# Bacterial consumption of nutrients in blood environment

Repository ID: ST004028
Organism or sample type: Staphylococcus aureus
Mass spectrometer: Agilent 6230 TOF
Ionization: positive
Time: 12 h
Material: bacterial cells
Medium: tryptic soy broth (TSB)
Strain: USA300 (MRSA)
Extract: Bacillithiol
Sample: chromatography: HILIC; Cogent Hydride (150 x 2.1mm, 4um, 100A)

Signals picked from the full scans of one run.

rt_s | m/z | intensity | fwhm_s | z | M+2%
532 | 537.155 | 6.8e3 | 16 | - | -
532 | 143.069 | 6.0e3 | 9 | - | -
532 | 154.970 | 5.9e3 | 37 | - | -
533 | 140.025 | 4.0e4 | 29 | - | -
533 | 415.282 | 1.4e4 | 29 | - | -
533 | 279.061 | 1.3e4 | 29 | - | -
533 | 87.085 | 1.1e4 | 29 | - | -
533 | 228.133 | 7.3e3 | 15 | - | -
533 | 1061.370 | 6.7e3 | 40 | - | -
533 | 537.147 | 6.6e3 | 29 | - | -
533 | 96.072 | 6.0e3 | 10 | - | -
533 | 372.976 | 5.7e3 | 26 | - | -
533 | 1105.395 | 5.5e3 | 37 | 1 | -
534 | 147.982 | 4.5e4 | 39 | - | -
534 | 140.035 | 3.9e4 | 37 | - | -
534 | 139.040 | 3.1e4 | 36 | - | -
534 | 178.142 | 1.7e4 | 9 | - | -
534 | 301.185 | 7.9e3 | 9 | - | -
534 | 606.299 | 7.9e3 | 9 | - | -
534 | 228.146 | 7.6e3 | 17 | - | -
534 | 488.210 | 6.5e3 | 7 | - | -
534 | 599.370 | 5.5e3 | 11 | - | -
535 | 182.112 | 2.2e4 | 6 | - | -
535 | 279.204 | 1.8e4 | 7 | - | -
535 | 112.899 | 1.5e4 | 32 | - | -
535 | 622.271 | 1.1e4 | 10 | 1 | -
535 | 941.373 | 7.3e3 | 39 | 1 | -
535 | 142.081 | 7.3e3 | 7 | - | -
535 | 575.107 | 6.1e3 | 19 | - | -
536 | 400.126 | 2.5e4 | 29 | - | -
536 | 112.888 | 1.5e4 | 29 | - | -
536 | 112.045 | 1.4e4 | 12 | - | -
536 | 477.206 | 1.3e4 | 29 | - | -
536 | 401.123 | 1.2e4 | 29 | - | -
536 | 365.162 | 9.9e3 | 29 | - | -
536 | 278.066 | 9.8e3 | 29 | - | -
536 | 459.309 | 9.6e3 | 29 | - | -
536 | 141.026 | 8.6e3 | 29 | - | -
536 | 515.163 | 8.2e3 | 26 | - | -
536 | 503.336 | 8.1e3 | 29 | 1 | -
